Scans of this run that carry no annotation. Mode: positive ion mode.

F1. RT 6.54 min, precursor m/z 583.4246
mz_array: [133.084, 141.920, 159.066, 183.847, 184.079, 206.005, 229.168, 231.020, 264.167, 274.746, 284.199, 284.932, 285.200, 286.215, 287.134, 287.220, 288.226, 295.894, 296.200, 297.202, 297.295, 298.216, 299.221, 301.114, 302.168, 303.188, 308.297, 316.173, 323.307, 327.337, 330.098, 353.072, 369.126, 463.698, 509.358, 531.166]
intensity_array: [4, 5, 4, 5, 5, 5, 6, 5, 6, 7, 17, 4, 11, 63, 5, 11, 7, 5, 7, 5, 6, 100, 30, 5, 5, 4, 6, 5, 5, 7, 5, 5, 5, 5, 5, 8]

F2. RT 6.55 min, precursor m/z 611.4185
mz_array: [86.095, 131.076, 143.904, 162.059, 177.112, 187.825, 211.138, 223.063, 230.114, 243.035, 251.134, 272.205, 284.195, 286.218, 287.174, 287.245, 295.949, 296.201, 298.216, 299.220, 300.220, 314.212, 315.213, 316.213, 323.207, 325.114, 325.317, 327.333, 336.186, 339.189, 339.332, 390.223, 479.237, 481.153, 559.317, 571.104]
intensity_array: [6, 6, 7, 8, 7, 6, 6, 7, 10, 6, 6, 12, 6, 7, 7, 8, 8, 14, 81, 27, 9, 100, 28, 9, 6, 7, 20, 8, 6, 6, 17, 8, 6, 6, 6, 6]

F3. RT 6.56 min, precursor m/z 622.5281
mz_array: [130.885, 134.999, 163.109, 175.075, 191.106, 242.977, 270.162, 273.101, 284.221, 286.216, 286.255, 296.199, 298.217, 299.219, 308.200, 308.292, 309.234, 314.211, 324.373, 325.320, 325.828, 326.324, 327.013, 327.334, 328.406, 330.202, 339.337, 344.183, 346.177, 379.855, 429.310, 437.084, 498.425, 531.121, 540.000, 559.689]
intensity_array: [7, 8, 8, 7, 7, 9, 9, 10, 8, 10, 7, 12, 100, 14, 8, 8, 9, 13, 9, 29, 8, 26, 7, 13, 7, 7, 22, 7, 8, 9, 8, 8, 7, 8, 15, 10]

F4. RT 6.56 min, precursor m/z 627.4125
mz_array: [90.869, 117.091, 129.101, 166.090, 181.089, 198.004, 213.107, 225.165, 233.186, 268.326, 286.214, 295.911, 298.214, 298.262, 299.222, 300.221, 300.246, 302.183, 308.295, 314.210, 314.261, 315.214, 323.185, 323.312, 325.236, 325.322, 326.320, 328.342, 337.233, 339.337, 347.110, 352.113, 396.159, 459.103, 539.155, 553.072]
intensity_array: [17, 13, 17, 14, 14, 14, 14, 16, 17, 14, 31, 13, 27, 13, 19, 21, 14, 13, 14, 100, 17, 43, 16, 15, 14, 16, 25, 15, 13, 42, 15, 16, 13, 17, 18, 20]

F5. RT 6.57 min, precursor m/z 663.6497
mz_array: [108.053, 115.091, 120.081, 135.115, 179.163, 182.161, 190.123, 228.937, 238.203, 251.241, 284.000, 298.210, 308.299, 310.322, 311.321, 322.307, 323.313, 324.315, 325.321, 326.325, 327.339, 339.295, 339.337, 340.340, 341.323, 341.357, 349.328, 365.259, 387.170, 392.996, 405.084, 406.213, 446.666, 476.321, 507.045, 661.415]
intensity_array: [11, 11, 12, 13, 18, 11, 11, 12, 11, 12, 12, 12, 39, 11, 14, 41, 22, 15, 60, 26, 57, 12, 100, 38, 12, 13, 14, 11, 12, 12, 12, 12, 14, 13, 11, 11]

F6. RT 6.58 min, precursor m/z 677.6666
mz_array: [135.105, 156.943, 188.106, 240.102, 267.158, 268.163, 279.817, 299.065, 304.116, 310.311, 322.309, 323.320, 323.353, 327.333, 335.203, 339.336, 339.401, 340.340, 341.341, 348.311, 349.319, 353.184, 362.323, 371.134, 377.252, 386.130, 394.945, 407.179, 449.215, 463.266, 489.091, 496.443, 529.285, 537.900, 541.206, 565.625]
intensity_array: [9, 8, 11, 7, 7, 9, 7, 9, 7, 7, 36, 10, 7, 15, 7, 100, 8, 46, 7, 9, 30, 7, 8, 8, 9, 8, 7, 8, 9, 9, 10, 8, 8, 7, 7, 10]

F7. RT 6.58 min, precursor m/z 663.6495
mz_array: [89.975, 125.094, 127.038, 137.139, 170.900, 173.092, 210.123, 216.101, 275.106, 297.263, 298.244, 309.294, 309.359, 310.311, 313.161, 322.308, 323.264, 324.930, 325.321, 326.322, 327.334, 328.336, 330.665, 336.174, 338.951, 339.337, 339.385, 340.288, 340.339, 342.422, 371.180, 373.074, 409.185, 459.240, 514.039, 576.743]
intensity_array: [7, 8, 10, 7, 10, 7, 7, 7, 7, 6, 7, 14, 6, 20, 7, 21, 9, 8, 17, 12, 37, 14, 7, 7, 8, 100, 10, 6, 32, 6, 6, 6, 6, 7, 8, 6]

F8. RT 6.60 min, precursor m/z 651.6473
mz_array: [135.841, 142.950, 144.078, 153.126, 154.131, 157.132, 171.115, 244.130, 244.155, 275.745, 292.845, 308.292, 310.309, 311.314, 313.330, 313.780, 314.211, 315.145, 322.310, 323.235, 325.320, 326.323, 327.200, 327.293, 327.336, 328.338, 329.335, 338.113, 339.333, 340.336, 345.271, 350.317, 371.153, 377.058, 512.278, 637.314]
intensity_array: [4, 4, 4, 4, 4, 4, 4, 4, 4, 5, 4, 15, 39, 11, 4, 4, 6, 4, 13, 4, 34, 9, 4, 4, 100, 30, 6, 4, 10, 4, 5, 4, 6, 4, 4, 4]

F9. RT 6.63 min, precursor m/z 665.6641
mz_array: [90.041, 109.099, 129.058, 137.135, 146.937, 153.131, 160.902, 164.136, 228.131, 230.838, 258.777, 259.161, 266.301, 269.075, 280.932, 305.202, 310.310, 311.317, 322.312, 322.358, 322.656, 323.312, 325.322, 327.335, 327.390, 328.339, 329.339, 339.335, 340.295, 340.333, 359.198, 368.259, 441.141, 447.881, 485.195, 595.250]
intensity_array: [11, 9, 12, 9, 9, 8, 10, 11, 8, 11, 9, 9, 9, 9, 9, 9, 20, 14, 23, 9, 9, 14, 12, 100, 9, 33, 12, 71, 9, 27, 9, 10, 9, 9, 10, 9]

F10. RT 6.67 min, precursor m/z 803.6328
mz_array: [115.042, 215.126, 284.097, 286.225, 287.009, 287.151, 310.309, 310.350, 311.311, 325.315, 327.337, 327.918, 328.017, 328.341, 329.347, 342.209, 347.232, 357.922, 359.217, 371.164, 386.013, 399.864, 414.120, 423.178, 433.239, 434.785, 475.200, 476.285, 479.202, 499.327, 512.917, 517.136, 573.025, 578.898, 790.032, 801.477]
intensity_array: [6, 9, 7, 5, 5, 6, 16, 7, 5, 5, 100, 6, 6, 22, 6, 5, 5, 6, 6, 5, 8, 6, 5, 6, 6, 6, 5, 6, 6, 6, 6, 5, 6, 6, 5, 5]

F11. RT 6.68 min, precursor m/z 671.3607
mz_array: [103.015, 103.072, 124.080, 132.102, 135.001, 167.088, 175.107, 179.064, 218.789, 220.932, 221.112, 294.924, 309.293, 311.312, 313.848, 315.104, 317.032, 327.334, 328.346, 329.145, 329.345, 340.343, 346.196, 347.301, 349.318, 349.366, 350.323, 360.987, 364.880, 371.241, 379.246, 415.318, 434.221, 495.226, 536.987, 671.365]
intensity_array: [15, 11, 14, 9, 9, 12, 11, 9, 14, 11, 10, 9, 9, 9, 10, 9, 9, 46, 16, 9, 9, 9, 11, 17, 100, 11, 9, 10, 9, 12, 31, 10, 11, 9, 9, 42]

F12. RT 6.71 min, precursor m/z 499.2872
mz_array: [139.071, 143.995, 145.113, 159.114, 167.021, 169.048, 183.099, 185.075, 187.057, 209.096, 211.131, 222.148, 240.081, 258.109, 258.969, 269.127, 271.101, 280.200, 290.024, 314.996, 322.075, 324.244, 329.158, 331.160, 343.188, 352.676, 353.229, 354.229, 357.179, 406.221, 418.167, 426.275, 452.186, 475.204, 476.169, 499.286]
intensity_array: [12, 9, 10, 10, 9, 25, 78, 11, 16, 8, 11, 10, 8, 10, 9, 11, 10, 11, 10, 9, 9, 8, 38, 9, 10, 8, 54, 30, 22, 10, 9, 9, 10, 15, 9, 100]

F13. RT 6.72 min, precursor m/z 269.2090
mz_array: [79.052, 81.071, 90.058, 93.072, 101.068, 120.048, 124.994, 130.064, 131.003, 137.095, 145.082, 149.011, 156.085, 158.059, 159.066, 160.041, 160.066, 160.104, 162.041, 169.080, 171.113, 172.075, 173.088, 175.054, 179.056, 184.075, 185.081, 186.047, 186.081, 186.104, 196.079, 197.065, 198.091, 200.105, 230.105, 253.948]
intensity_array: [10, 12, 11, 10, 10, 25, 10, 20, 10, 10, 9, 13, 9, 18, 85, 11, 9, 12, 8, 8, 12, 39, 13, 12, 9, 100, 44, 8, 19, 10, 9, 8, 16, 8, 11, 8]

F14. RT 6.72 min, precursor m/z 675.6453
mz_array: [86.101, 133.089, 135.001, 150.074, 168.107, 181.089, 202.105, 208.171, 253.145, 256.212, 261.177, 266.109, 272.234, 309.142, 315.102, 326.330, 327.336, 328.343, 347.291, 349.256, 349.317, 350.322, 350.398, 351.333, 352.340, 358.200, 371.159, 375.023, 411.494, 417.931, 434.225, 446.141, 454.150, 504.238, 559.152, 673.378]
intensity_array: [9, 7, 6, 8, 6, 7, 8, 7, 7, 6, 6, 8, 6, 7, 6, 6, 34, 12, 7, 7, 100, 44, 8, 25, 8, 6, 14, 7, 7, 6, 7, 7, 7, 7, 6, 7]

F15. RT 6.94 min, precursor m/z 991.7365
mz_array: [85.027, 111.078, 147.065, 148.075, 171.062, 171.137, 171.956, 172.870, 211.095, 239.085, 241.240, 257.101, 270.084, 275.113, 293.123, 325.340, 338.362, 341.305, 341.351, 341.400, 342.267, 342.351, 343.356, 378.256, 380.897, 451.286, 491.234, 536.747, 537.229, 561.290, 673.372, 674.380, 689.335, 690.326, 691.352, 707.299]
intensity_array: [4, 4, 5, 5, 7, 11, 4, 4, 5, 5, 4, 7, 4, 4, 4, 4, 4, 4, 100, 9, 4, 23, 5, 6, 4, 6, 5, 4, 4, 5, 7, 6, 38, 7, 4, 5]

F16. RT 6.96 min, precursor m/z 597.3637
mz_array: [84.078, 104.041, 126.021, 129.051, 130.144, 141.903, 153.129, 170.022, 182.236, 197.074, 213.005, 213.055, 242.288, 296.325, 297.287, 298.216, 299.216, 300.231, 301.125, 301.231, 302.247, 305.160, 306.133, 310.218, 317.191, 318.258, 325.067, 341.357, 343.353, 351.251, 370.915, 378.144, 417.984, 507.251, 537.249, 595.414]
intensity_array: [8, 10, 8, 7, 9, 8, 13, 9, 8, 8, 14, 8, 7, 9, 8, 41, 19, 100, 7, 16, 7, 9, 8, 10, 9, 7, 8, 15, 7, 7, 9, 8, 7, 7, 8, 8]

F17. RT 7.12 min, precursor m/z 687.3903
mz_array: [100.025, 125.054, 129.056, 169.047, 209.038, 215.140, 223.139, 225.150, 260.157, 271.117, 315.100, 323.099, 333.120, 338.201, 341.029, 343.219, 345.179, 355.178, 357.298, 358.193, 360.801, 363.195, 371.209, 372.210, 386.001, 395.277, 396.280, 400.488, 414.265, 499.299, 503.249, 516.783, 517.260, 520.177, 541.336, 687.388]
intensity_array: [15, 13, 14, 17, 15, 14, 13, 13, 18, 13, 34, 13, 15, 14, 15, 15, 13, 13, 16, 16, 16, 14, 13, 14, 13, 27, 20, 14, 12, 14, 20, 17, 13, 15, 32, 100]

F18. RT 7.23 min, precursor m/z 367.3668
mz_array: [79.057, 80.057, 86.102, 93.074, 97.083, 97.102, 100.075, 102.061, 110.071, 111.120, 114.090, 117.865, 123.119, 127.112, 128.107, 131.121, 135.119, 149.130, 155.993, 159.082, 179.141, 183.184, 207.094, 208.088, 221.041, 233.225, 266.244, 269.137, 300.308, 324.328, 325.322, 340.992, 350.339, 350.797, 351.351, 365.195]
intensity_array: [14, 11, 16, 17, 18, 26, 14, 19, 14, 13, 58, 13, 15, 12, 16, 11, 14, 11, 13, 12, 18, 14, 11, 15, 12, 12, 13, 15, 11, 19, 28, 14, 100, 15, 19, 12]

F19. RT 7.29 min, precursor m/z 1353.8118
mz_array: [111.045, 137.131, 147.062, 153.127, 161.132, 171.138, 172.146, 179.143, 189.149, 197.152, 198.157, 241.098, 257.101, 257.136, 258.101, 275.117, 293.121, 294.128, 295.124, 336.164, 367.280, 385.147, 385.294, 386.296, 386.349, 387.342, 403.161, 439.176, 477.315, 495.333, 531.345, 532.352, 550.327, 585.240, 623.402, 699.386]
intensity_array: [4, 6, 4, 9, 6, 12, 4, 16, 30, 23, 5, 6, 10, 4, 6, 5, 59, 5, 5, 4, 5, 5, 100, 31, 4, 4, 14, 10, 6, 10, 8, 6, 4, 6, 4, 5]

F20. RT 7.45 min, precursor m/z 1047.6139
mz_array: [171.134, 195.139, 272.044, 357.065, 357.185, 363.335, 379.157, 382.264, 427.207, 469.275, 476.299, 480.255, 485.186, 493.117, 527.315, 530.264, 537.395, 543.287, 543.400, 544.295, 545.288, 547.327, 548.304, 549.299, 549.548, 561.288, 562.290, 563.275, 583.272, 639.217, 651.286, 715.426, 749.164, 756.489, 890.904, 902.559]
intensity_array: [12, 11, 16, 11, 8, 10, 12, 10, 9, 12, 11, 10, 10, 11, 22, 10, 10, 100, 9, 44, 14, 9, 12, 34, 11, 36, 14, 11, 9, 11, 8, 9, 9, 9, 10, 8]

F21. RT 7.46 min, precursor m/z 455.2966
mz_array: [101.060, 109.062, 111.049, 120.043, 145.113, 147.117, 160.124, 164.082, 167.157, 175.128, 177.127, 181.089, 190.916, 191.020, 191.138, 195.122, 202.047, 202.123, 203.133, 209.161, 228.077, 236.151, 247.205, 266.136, 267.155, 283.256, 310.924, 319.221, 341.289, 353.210, 383.014, 384.292, 399.350, 440.210, 453.332, 455.295]
intensity_array: [10, 13, 12, 10, 12, 9, 11, 11, 10, 11, 9, 9, 12, 10, 11, 10, 10, 11, 12, 9, 10, 12, 9, 12, 32, 9, 11, 9, 8, 10, 9, 8, 9, 9, 10, 100]

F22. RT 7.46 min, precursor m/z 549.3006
mz_array: [103.933, 104.991, 105.998, 121.069, 138.135, 159.122, 164.085, 191.031, 208.027, 215.101, 224.110, 233.114, 250.170, 253.153, 255.125, 259.007, 291.225, 292.191, 308.995, 319.228, 320.232, 326.876, 334.166, 340.328, 351.143, 371.229, 379.169, 380.168, 381.186, 401.160, 403.233, 425.130, 475.191, 477.253, 492.301, 495.229]
intensity_array: [12, 12, 17, 28, 11, 11, 14, 11, 11, 22, 15, 19, 11, 13, 10, 11, 11, 17, 12, 29, 11, 12, 13, 12, 11, 13, 100, 38, 13, 11, 11, 15, 13, 11, 13, 11]

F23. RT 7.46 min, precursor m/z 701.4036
mz_array: [85.029, 108.012, 129.052, 153.057, 154.129, 168.040, 211.124, 225.195, 228.236, 259.058, 274.275, 315.099, 318.112, 319.219, 324.007, 377.270, 378.871, 388.242, 389.257, 406.253, 407.255, 407.315, 408.237, 408.267, 409.291, 410.299, 439.264, 504.254, 531.274, 532.279, 555.343, 644.364, 651.453, 698.444, 699.402, 701.403]
intensity_array: [7, 8, 9, 7, 7, 6, 10, 8, 6, 7, 8, 19, 7, 14, 6, 7, 6, 8, 6, 15, 8, 8, 6, 5, 22, 7, 6, 5, 12, 8, 11, 6, 6, 6, 8, 100]

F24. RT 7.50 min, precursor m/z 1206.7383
mz_array: [153.128, 257.097, 281.186, 288.189, 293.113, 340.200, 361.753, 369.317, 388.313, 390.211, 409.279, 455.303, 510.260, 526.307, 527.318, 528.325, 529.316, 531.221, 532.262, 587.125, 604.188, 632.706, 635.364, 675.344, 701.409, 702.403, 703.421, 714.210, 723.386, 724.409, 797.312, 844.340, 900.435, 911.283, 918.841, 945.987]
intensity_array: [13, 12, 10, 11, 12, 10, 14, 17, 16, 11, 10, 13, 14, 13, 79, 10, 14, 15, 12, 9, 12, 12, 10, 11, 100, 73, 10, 13, 18, 11, 13, 9, 13, 10, 10, 11]

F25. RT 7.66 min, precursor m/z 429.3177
mz_array: [81.071, 97.026, 107.090, 131.003, 142.947, 144.069, 173.087, 181.124, 182.988, 193.062, 193.203, 222.178, 226.082, 242.988, 243.053, 245.100, 253.145, 262.954, 280.936, 285.170, 311.296, 320.176, 324.330, 327.089, 328.078, 331.182, 343.221, 345.198, 357.234, 371.170, 374.173, 394.231, 410.286, 414.415, 419.188, 429.317]
intensity_array: [10, 7, 8, 9, 6, 6, 9, 8, 6, 10, 8, 9, 6, 6, 10, 6, 6, 8, 7, 6, 9, 9, 7, 8, 6, 7, 7, 9, 6, 7, 8, 5, 6, 6, 8, 100]

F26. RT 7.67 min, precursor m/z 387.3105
mz_array: [58.957, 81.071, 91.056, 93.069, 96.098, 97.098, 111.091, 117.067, 123.117, 125.059, 134.999, 137.130, 147.151, 154.969, 163.146, 164.921, 171.079, 179.826, 181.159, 193.018, 197.024, 207.111, 217.181, 250.259, 259.154, 264.158, 270.012, 272.205, 284.030, 290.187, 311.311, 324.326, 324.398, 325.336, 326.331, 385.287]
intensity_array: [9, 13, 8, 9, 7, 9, 7, 8, 8, 8, 7, 18, 9, 6, 8, 9, 7, 9, 10, 9, 6, 7, 8, 7, 7, 8, 7, 8, 6, 10, 7, 100, 7, 13, 10, 22]

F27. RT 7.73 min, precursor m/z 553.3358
mz_array: [57.996, 92.929, 107.082, 107.968, 111.114, 114.875, 142.950, 169.047, 197.082, 211.127, 213.084, 223.139, 231.141, 232.927, 247.096, 255.160, 270.205, 272.195, 279.053, 282.175, 299.120, 324.799, 352.325, 354.332, 357.190, 358.192, 365.655, 371.260, 391.193, 407.276, 448.836, 501.207, 536.204, 550.333, 551.353, 553.332]
intensity_array: [19, 13, 13, 14, 18, 16, 16, 15, 14, 45, 14, 13, 14, 17, 20, 13, 16, 15, 15, 15, 14, 16, 15, 16, 59, 25, 15, 14, 14, 43, 13, 13, 14, 14, 14, 100]

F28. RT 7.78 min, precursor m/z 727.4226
mz_array: [45.045, 85.031, 89.060, 117.088, 118.093, 153.138, 178.126, 208.033, 269.134, 291.244, 297.243, 299.151, 302.190, 311.254, 333.193, 339.266, 355.763, 385.229, 391.333, 402.232, 417.297, 433.306, 435.308, 436.302, 441.229, 503.249, 532.239, 556.002, 581.363, 681.978, 708.319, 723.582, 725.415, 725.538, 725.616, 727.421]
intensity_array: [11, 11, 9, 9, 9, 10, 10, 10, 9, 8, 11, 9, 8, 8, 9, 15, 12, 9, 10, 10, 8, 8, 24, 19, 10, 20, 9, 10, 15, 8, 9, 12, 13, 9, 18, 100]

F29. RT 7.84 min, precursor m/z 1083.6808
mz_array: [107.057, 111.043, 117.090, 175.132, 189.110, 190.156, 225.182, 273.233, 293.121, 349.258, 385.298, 386.291, 387.315, 406.293, 456.373, 465.339, 496.754, 502.067, 515.343, 521.339, 531.107, 542.798, 549.380, 552.316, 553.334, 553.439, 554.258, 554.335, 554.409, 554.457, 554.851, 555.344, 572.264, 573.477, 653.486, 792.610]
intensity_array: [3, 4, 3, 6, 4, 8, 3, 3, 3, 3, 10, 11, 6, 4, 4, 3, 3, 3, 4, 3, 3, 3, 5, 3, 100, 4, 3, 30, 4, 4, 4, 8, 3, 3, 4, 3]

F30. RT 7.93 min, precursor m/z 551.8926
mz_array: [117.091, 125.085, 140.124, 157.110, 157.127, 166.090, 175.138, 186.119, 195.147, 204.155, 215.150, 216.139, 233.180, 244.130, 245.175, 277.151, 308.148, 312.226, 314.197, 320.193, 324.176, 331.255, 335.231, 349.250, 362.240, 366.142, 371.234, 389.909, 447.299, 465.343, 474.349, 548.310, 549.321, 550.302, 550.331, 550.367]
intensity_array: [73, 44, 42, 57, 56, 44, 48, 49, 44, 54, 42, 42, 46, 43, 49, 42, 40, 51, 41, 42, 46, 43, 61, 46, 58, 44, 40, 49, 54, 42, 49, 55, 84, 82, 100, 69]

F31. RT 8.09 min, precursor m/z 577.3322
mz_array: [47.966, 104.993, 120.081, 149.015, 163.144, 170.100, 187.057, 206.117, 233.111, 234.112, 236.173, 244.108, 249.134, 261.139, 262.149, 265.076, 271.101, 277.104, 282.153, 321.237, 327.272, 349.277, 358.980, 379.168, 380.171, 382.661, 397.351, 407.204, 408.207, 428.223, 451.160, 458.401, 467.180, 505.328, 575.497, 577.328]
intensity_array: [7, 7, 8, 7, 7, 9, 9, 7, 9, 8, 9, 8, 7, 8, 16, 7, 10, 13, 7, 7, 9, 7, 11, 100, 25, 7, 9, 35, 13, 8, 7, 8, 7, 8, 8, 17]

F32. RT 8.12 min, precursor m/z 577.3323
mz_array: [90.975, 137.109, 149.038, 192.135, 202.022, 215.109, 225.151, 233.119, 233.179, 237.213, 251.131, 278.144, 292.240, 310.196, 352.233, 370.296, 379.170, 379.230, 380.173, 381.171, 385.217, 389.246, 404.133, 407.198, 408.205, 424.910, 447.276, 473.371, 498.355, 511.424, 517.312, 520.337, 537.555, 541.012, 575.405, 577.328]
intensity_array: [8, 12, 10, 10, 9, 9, 9, 10, 12, 8, 10, 10, 9, 11, 9, 10, 100, 9, 47, 16, 9, 9, 8, 43, 11, 11, 9, 8, 9, 8, 12, 11, 8, 8, 17, 10]

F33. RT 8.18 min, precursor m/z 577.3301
mz_array: [104.990, 107.082, 109.103, 117.092, 131.069, 135.008, 149.019, 157.120, 164.804, 167.037, 167.111, 169.018, 175.133, 189.067, 200.223, 210.013, 224.167, 233.113, 234.121, 280.167, 296.743, 306.109, 347.206, 371.237, 374.238, 379.168, 380.176, 381.171, 384.203, 407.202, 409.099, 448.306, 480.194, 481.289, 516.328, 577.336]
intensity_array: [18, 9, 8, 10, 11, 8, 21, 8, 9, 9, 11, 8, 8, 9, 9, 9, 11, 14, 8, 10, 9, 8, 8, 9, 11, 100, 24, 9, 8, 52, 11, 15, 9, 10, 12, 12]

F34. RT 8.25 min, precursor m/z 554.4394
mz_array: [53.947, 102.091, 103.094, 116.072, 123.116, 131.008, 163.081, 190.129, 191.136, 214.246, 227.077, 227.100, 233.140, 244.189, 266.139, 269.144, 272.074, 273.127, 273.180, 283.264, 298.162, 299.788, 301.290, 315.187, 340.277, 340.319, 341.324, 344.205, 350.202, 357.190, 367.336, 367.417, 409.449, 422.393, 471.323, 554.442]
intensity_array: [9, 19, 9, 10, 16, 9, 9, 10, 10, 11, 9, 11, 9, 9, 9, 9, 10, 9, 11, 29, 9, 12, 10, 9, 10, 100, 40, 10, 11, 9, 15, 12, 12, 10, 10, 19]

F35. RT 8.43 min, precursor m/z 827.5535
mz_array: [82.945, 103.076, 123.044, 123.117, 133.091, 141.170, 153.052, 165.159, 176.927, 184.070, 185.124, 207.005, 224.075, 281.253, 353.266, 418.659, 430.262, 434.200, 441.221, 459.235, 469.814, 480.238, 493.220, 493.322, 494.317, 494.989, 497.197, 497.277, 498.281, 498.563, 499.283, 500.284, 515.292, 523.479, 611.442, 753.459]
intensity_array: [2, 3, 3, 3, 4, 3, 2, 2, 3, 4, 3, 3, 3, 3, 16, 3, 3, 2, 4, 3, 3, 2, 3, 5, 3, 3, 3, 100, 32, 3, 10, 4, 9, 5, 2, 3]

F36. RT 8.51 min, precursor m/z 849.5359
mz_array: [117.091, 133.094, 184.068, 261.088, 294.187, 297.096, 313.158, 323.094, 330.207, 349.199, 353.261, 370.242, 410.218, 419.235, 421.255, 434.334, 441.171, 465.362, 469.284, 475.294, 493.295, 497.277, 519.261, 519.337, 520.263, 524.627, 531.846, 537.401, 556.346, 595.178, 615.391, 674.741, 679.411, 680.443, 807.975, 808.021]
intensity_array: [11, 11, 9, 12, 10, 10, 11, 10, 13, 13, 17, 9, 11, 11, 11, 10, 9, 21, 10, 11, 10, 15, 100, 10, 57, 9, 11, 16, 10, 10, 11, 11, 23, 10, 10, 14]

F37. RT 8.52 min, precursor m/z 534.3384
mz_array: [89.010, 93.073, 97.067, 133.087, 143.020, 145.030, 170.850, 188.103, 205.139, 211.081, 213.083, 231.102, 234.197, 258.179, 277.220, 307.108, 308.109, 309.118, 337.103, 337.916, 341.257, 363.171, 363.249, 364.174, 367.112, 387.111, 419.235, 422.216, 423.170, 423.214, 445.394, 472.342, 478.271, 497.277, 531.393, 534.341]
intensity_array: [10, 12, 8, 9, 15, 9, 9, 10, 8, 12, 10, 9, 8, 8, 8, 23, 9, 10, 8, 8, 12, 48, 9, 15, 10, 9, 14, 35, 12, 16, 8, 9, 14, 22, 9, 100]

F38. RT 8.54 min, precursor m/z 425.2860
mz_array: [49.950, 56.082, 121.102, 140.105, 147.053, 149.038, 165.169, 168.056, 173.179, 175.152, 179.064, 184.927, 199.091, 203.136, 221.041, 221.145, 223.094, 223.121, 251.036, 270.068, 296.222, 303.198, 324.323, 327.071, 331.229, 340.134, 340.314, 343.225, 364.238, 370.124, 371.245, 382.207, 396.140, 413.146, 418.985, 425.285]
intensity_array: [7, 6, 7, 8, 9, 7, 8, 7, 5, 6, 5, 7, 7, 8, 6, 5, 7, 9, 6, 7, 6, 6, 14, 6, 5, 7, 6, 8, 6, 8, 8, 5, 7, 10, 4, 100]

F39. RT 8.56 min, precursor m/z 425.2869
mz_array: [77.038, 91.060, 95.087, 98.988, 100.047, 121.100, 122.102, 138.846, 139.076, 152.065, 163.109, 215.021, 217.172, 237.216, 243.118, 244.752, 254.243, 277.223, 291.228, 299.207, 310.024, 311.300, 323.007, 325.183, 326.227, 330.304, 340.358, 360.217, 365.313, 366.134, 366.191, 383.093, 412.181, 423.035, 423.267, 425.287]
intensity_array: [3, 2, 2, 3, 2, 2, 3, 3, 3, 2, 3, 2, 3, 2, 2, 3, 2, 4, 4, 2, 3, 3, 2, 3, 2, 3, 2, 3, 2, 4, 3, 2, 3, 2, 3, 100]

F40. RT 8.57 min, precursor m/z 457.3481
mz_array: [87.044, 109.099, 135.112, 135.138, 173.079, 173.129, 184.071, 195.184, 266.860, 267.139, 276.162, 289.155, 289.822, 311.237, 319.210, 325.262, 339.292, 344.161, 347.188, 353.043, 356.086, 357.212, 379.293, 392.213, 397.240, 413.344, 451.148, 454.244, 457.348]
intensity_array: [11, 9, 10, 10, 7, 7, 9, 11, 5, 7, 6, 8, 9, 8, 6, 6, 7, 8, 8, 7, 9, 8, 9, 7, 9, 7, 7, 8, 100]

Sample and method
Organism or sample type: Pseudomonas aeruginosa
Mass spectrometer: maXis
Sample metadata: medium: Todd Hewitt agar
Dataset: ref Bacteria Proteobacteria Gammaproteobacteria Pseudomonadales Pseudomonadaceae Pseudomonas aeruginosa VVP03
